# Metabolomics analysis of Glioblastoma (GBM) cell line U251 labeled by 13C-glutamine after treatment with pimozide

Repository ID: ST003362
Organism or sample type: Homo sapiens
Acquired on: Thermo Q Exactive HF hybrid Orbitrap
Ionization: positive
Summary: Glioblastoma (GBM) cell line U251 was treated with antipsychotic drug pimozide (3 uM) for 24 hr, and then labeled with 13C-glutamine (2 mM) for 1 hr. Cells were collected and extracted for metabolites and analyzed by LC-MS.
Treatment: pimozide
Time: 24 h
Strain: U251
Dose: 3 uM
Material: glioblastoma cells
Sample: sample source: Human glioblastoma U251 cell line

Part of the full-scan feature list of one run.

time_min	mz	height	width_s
6.84	652.939	7.5e5	1
6.84	528.891	5.6e5	1
6.84	285.155	5.3e5	2
6.84	596.876	3.2e5	1
6.84	448.977	3.2e5	1
6.84	678.875	2.9e5	1
6.84	78.376	2.5e5	1
6.85	156.076	1.2e6	3
6.85	624.906	1.2e6	1
6.85	638.922	1.1e6	1
6.85	584.952	7.4e5	1
6.85	610.890	7.1e5	1
6.85	692.892	5.4e5	1
6.85	720.924	4.6e5	1
6.85	774.894	3.1e5	1
6.85	760.878	3.1e5	1
6.85	706.908	6.9e5	1
6.85	718.965	4.2e5	1
6.85	788.910	3.0e5	1
6.85	435.965	2.5e5	1
6.85	598.969	2.2e5	1
6.85	270.001	4.9e5	3
6.85	216.922	3.5e5	2
6.85	352.004	2.5e5	1
6.85	826.909	2.4e5	1
6.86	345.130	3.0e5	1
6.86	299.088	2.3e5	1
6.86	228.099	6.5e5	4
6.86	172.030	5.3e5	3
6.86	200.974	2.6e5	3
6.86	260.002	2.3e5	1
6.86	152.022	3.5e5	2
6.87	192.014	1.4e6	3
6.87	129.138	7.7e5	6
6.87	171.149	1.9e5	2
6.87	250.081	9.6e5	4
6.87	230.938	5.5e5	8
6.87	178.992	3.5e5	2
6.87	171.036	3.1e5	2
6.87	394.017	2.9e5	2
6.87	173.078	2.3e5	3
6.87	258.043	8.4e5	3
6.87	307.109	3.1e5	2
6.87	183.006	3.1e5	2
6.87	318.068	2.8e5	1
6.87	312.015	6.1e5	3
6.87	263.146	3.7e5	1
6.87	285.128	2.7e5	2
6.87	155.055	2.6e5	2
6.87	408.033	2.3e5	2
6.87	133.074	1.3e6	3
6.87	204.226	6.6e5	7
6.87	476.020	2.2e5	1
6.88	114.066	4.4e5	3
6.88	329.155	1.9e5	4
6.88	112.112	3.9e5	3
6.88	244.027	1.3e6	3
6.88	326.030	7.4e5	3
6.88	177.044	3.9e5	3
6.89	340.046	2.8e5	2
6.89	663.952	2.1e5	1
6.89	140.068	2.9e5	2
6.89	271.115	2.3e5	3
6.90	455.950	3.4e5	3
6.90	166.053	5.7e5	3
6.90	537.953	4.2e5	2
6.90	128.017	2.0e5	3
6.91	305.960	1.1e6	3
6.91	298.024	9.3e5	3
6.91	401.978	7.8e5	2
6.91	333.991	7.0e5	3
6.91	351.998	6.1e5	4
6.91	185.960	4.5e5	2
6.91	171.981	3.8e5	2
6.91	149.992	2.7e5	1
6.91	188.035	8.8e5	3
6.91	387.963	7.2e5	3
6.91	216.022	6.1e5	3
6.91	469.966	5.7e5	3
6.91	434.000	5.1e5	3
6.91	448.014	4.2e5	2
6.91	523.938	3.3e5	1
6.91	551.970	3.2e5	2
6.91	483.981	3.1e5	2
6.91	210.016	7.5e5	3
6.92	237.973	1.2e6	3
6.92	202.006	3.8e5	3
6.92	373.947	2.9e5	2
6.92	275.059	2.5e5	1
6.92	427.087	2.3e5	1
6.92	180.003	1.2e6	3
6.92	516.003	3.5e5	2
6.92	315.977	2.7e5	2
6.92	366.011	5.9e5	3
6.92	391.121	4.4e5	2
6.92	681.983	3.0e5	2
6.92	380.027	2.8e5	2
6.92	583.991	2.8e5	3
6.92	367.990	6.5e5	2
6.92	74.060	6.3e5	3
